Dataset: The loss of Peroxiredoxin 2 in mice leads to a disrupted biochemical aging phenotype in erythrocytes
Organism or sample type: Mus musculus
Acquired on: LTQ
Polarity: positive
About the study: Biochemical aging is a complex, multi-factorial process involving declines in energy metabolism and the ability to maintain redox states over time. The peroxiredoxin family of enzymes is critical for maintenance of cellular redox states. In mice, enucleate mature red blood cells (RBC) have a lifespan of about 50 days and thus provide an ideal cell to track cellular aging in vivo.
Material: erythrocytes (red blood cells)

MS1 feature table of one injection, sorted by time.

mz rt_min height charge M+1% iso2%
338.1 1.09 3.1e4 - - -
192.0 1.09 2.5e4 - - -
208.0 1.09 1.9e4 - - -
446.9 1.09 1.3e4 - - -
275.9 1.09 1.2e4 - - -
451.2 1.09 1.2e4 - - -
357.1 1.09 1.1e4 - - -
320.0 1.09 9.0e3 - - -
359.0 1.09 6.6e3 - - -
158.2 1.10 1.6e4 - - -
385.9 1.10 1.4e4 - - -
564.8 1.10 1.3e4 - - -
318.1 1.10 6.9e3 - - -
356.1 1.10 6.6e3 - - -
257.2 1.10 6.6e3 - - -
452.1 1.10 6.3e3 - - -
490.8 1.10 2.5e4 1 22 -
411.4 1.10 1.3e4 - - -
447.8 1.10 1.0e4 - - -
279.9 1.11 3.1e4 1 26 -
247.1 1.11 1.8e4 - - -
517.2 1.11 1.1e4 - - -
122.3 1.11 8.6e3 - - -
248.3 1.11 6.4e3 - - -
221.9 1.12 2.7e4 - - -
321.3 1.12 1.4e4 - - -
109.1 1.12 9.8e3 - - -
296.1 1.12 1.4e4 - - -
302.1 1.12 1.0e4 - - -
462.0 1.12 7.5e3 - - -
547.0 1.13 4.7e4 1 22 -
175.1 1.13 3.1e4 - - -
212.3 1.13 2.9e4 - - -
191.1 1.13 2.8e4 - - -
108.2 1.13 2.4e4 - - -
607.8 1.13 1.8e4 - - -
252.0 1.13 1.7e4 - - -
243.0 1.13 1.2e4 - - -
382.0 1.13 1.0e4 - - -
331.1 1.13 9.0e3 - - -
254.1 1.13 7.2e3 - - -
380.1 1.13 7.0e3 - - -
360.2 1.13 6.4e3 - - -
302.8 1.14 2.9e4 - - -
174.1 1.14 1.7e4 - - -
265.9 1.14 1.4e4 - - -
512.9 1.14 9.4e3 - - -
320.8 1.14 6.4e3 - - -
229.2 1.15 3.1e4 - - -
263.1 1.15 7.7e3 - - -
290.2 1.16 1.4e4 - - -
404.1 1.16 7.8e3 - - -
701.2 1.16 7.1e3 - - -
251.1 1.16 3.9e4 - - -
330.1 1.16 2.4e4 - - -
393.0 1.16 6.5e3 - - -
265.2 1.16 6.1e3 - - -
292.1 1.17 3.2e4 1 22 10
373.0 1.17 8.1e3 - - -
709.0 1.17 7.0e3 - - -
408.4 1.17 3.6e4 1 15 -
442.8 1.17 3.2e4 - - -
500.8 1.17 2.7e4 - - -
698.1 1.17 2.4e4 1 24 -
289.0 1.17 2.3e4 - - -
209.2 1.17 2.2e4 - - -
483.9 1.17 2.1e4 - - -
445.8 1.17 1.5e4 1 32 -
713.0 1.17 1.4e4 - - -
447.9 1.17 7.8e3 - - -
499.7 1.18 4.9e4 - - -
237.4 1.19 9.5e3 - - -
159.1 1.19 2.3e4 - - -
119.1 1.20 1.7e4 - - -
727.0 1.20 1.4e4 - - -
267.8 1.20 6.7e3 - - -
711.9 1.21 4.3e4 - - -
535.9 1.21 7.1e3 - - -
237.9 1.21 7.0e3 - - -
175.1 1.21 1.6e4 - - -
428.2 1.21 8.8e3 1 42 -
197.0 1.22 2.8e4 - - -
446.8 1.23 6.2e3 - - -
203.0 1.23 2.9e4 - - -
540.4 1.23 1.1e4 - - -
664.1 1.23 9.2e3 - - -
751.9 1.23 8.3e3 1 64 20
508.2 1.24 2.5e4 - - -
479.6 1.24 2.0e4 1 25 -
735.0 1.24 1.0e4 1 16 -
177.1 1.24 8.2e3 - - -
540.8 1.25 1.5e4 1 19 13
387.1 1.25 1.1e4 - - -
248.2 1.25 5.7e4 1 17 -
383.1 1.25 4.5e4 1 25 7
371.0 1.25 2.2e4 - - -
380.1 1.25 1.5e4 1 23 -
382.2 1.25 8.5e3 - - -
247.1 1.26 2.0e4 - - -
193.1 1.26 1.7e4 - - -
344.1 1.27 2.8e4 1 23 21
192.1 1.27 1.2e4 - - -
352.1 1.27 9.0e3 - - -
509.1 1.27 2.8e4 1 29 -
209.2 1.27 1.7e4 - - -
323.5 1.27 1.2e4 - - -
242.1 1.28 2.0e4 - - -
160.1 1.28 1.4e4 - - -
255.2 1.28 1.1e4 - - -
332.1 1.28 8.5e3 - - -
195.9 1.29 4.4e4 - - -
276.1 1.29 2.5e4 - - -
145.1 1.30 4.0e4 - - -
235.0 1.30 1.7e4 - - -
313.0 1.30 1.5e4 - - -
191.1 1.30 1.1e4 - - -
500.8 1.30 1.0e4 - - -
305.1 1.30 9.0e3 - - -
253.1 1.30 6.2e3 - - -
374.1 1.30 6.2e3 - - -
279.0 1.30 4.1e4 - - -
470.1 1.30 3.4e4 1 20 8
207.1 1.30 1.5e4 - - -
304.1 1.30 9.5e3 - - -
219.1 1.30 8.8e3 - - -
261.1 1.30 7.6e3 - - -
258.1 1.30 7.2e3 - - -
281.2 1.30 6.9e3 - - -
556.1 1.31 3.0e4 - - -
213.1 1.31 2.2e4 - - -
224.0 1.31 1.9e4 - - -
259.0 1.31 1.7e4 - - -
282.1 1.31 1.2e4 - - -
260.0 1.31 1.1e4 - - -
252.0 1.31 1.0e4 - - -
237.1 1.31 9.1e3 - - -
232.1 1.31 9.0e3 - - -
412.0 1.31 8.5e3 - - -
419.0 1.31 8.4e3 - - -
111.1 1.31 7.5e3 - - -
138.3 1.32 4.9e4 - - -
248.1 1.32 3.3e4 1 25 22
251.1 1.32 2.9e4 - - -
104.2 1.32 2.3e4 - - -
190.1 1.32 1.8e4 - - -
233.0 1.32 1.7e4 - - -
206.1 1.32 1.6e4 - - -
116.2 1.32 1.5e4 - - -
424.1 1.32 1.4e4 - - -
284.1 1.32 1.0e4 - - -
298.3 1.32 9.1e3 - - -
698.1 1.32 9.0e3 1 25 -
426.1 1.32 7.1e3 - - -
264.0 1.32 6.5e3 - - -
234.0 1.32 5.6e4 - - -
205.1 1.32 3.7e4 - - -
121.1 1.32 3.0e4 - - -
146.2 1.32 2.4e4 - - -
162.1 1.32 2.0e4 - - -
274.1 1.32 1.9e4 - - -
172.1 1.32 1.7e4 - - -
216.1 1.32 1.6e4 - - -
230.1 1.32 1.1e4 - - -
226.2 1.32 1.0e4 - - -
228.1 1.32 8.2e3 - - -
413.3 1.32 6.9e3 - - -
217.1 1.33 3.9e4 - - -
385.2 1.33 2.1e4 - - -
122.3 1.33 1.5e4 - - -
218.1 1.33 1.4e4 - - -
329.3 1.33 1.1e4 - - -
256.1 1.33 9.0e3 - - -
198.0 1.34 4.0e4 - - -
276.1 1.34 3.7e4 1 20 -
292.0 1.34 2.8e4 1 29 7
330.1 1.34 1.4e4 - - -
476.8 1.34 1.0e4 - - -
580.9 1.34 1.0e4 - - -
425.2 1.34 6.5e3 - - -
309.8 1.34 3.4e4 - - -
639.5 1.34 3.3e4 - - -
355.1 1.34 2.5e4 - - -
338.1 1.34 1.9e4 - - -
651.2 1.34 1.7e4 - - -
383.3 1.34 1.7e4 - - -
366.0 1.34 1.7e4 - - -
336.2 1.34 1.6e4 - - -
799.2 1.34 1.2e4 - - -
399.1 1.34 9.9e3 - - -
409.3 1.34 9.8e3 - - -
398.1 1.34 8.0e3 - - -
635.2 1.34 7.0e3 - - -
370.4 1.35 4.1e4 - - -
504.2 1.35 2.0e4 - - -
414.7 1.35 1.8e4 - - -
828.0 1.35 1.1e4 - - -
320.1 1.35 1.1e4 - - -
352.1 1.35 1.1e4 - - -
335.3 1.35 1.0e4 - - -
407.3 1.35 9.6e3 - - -
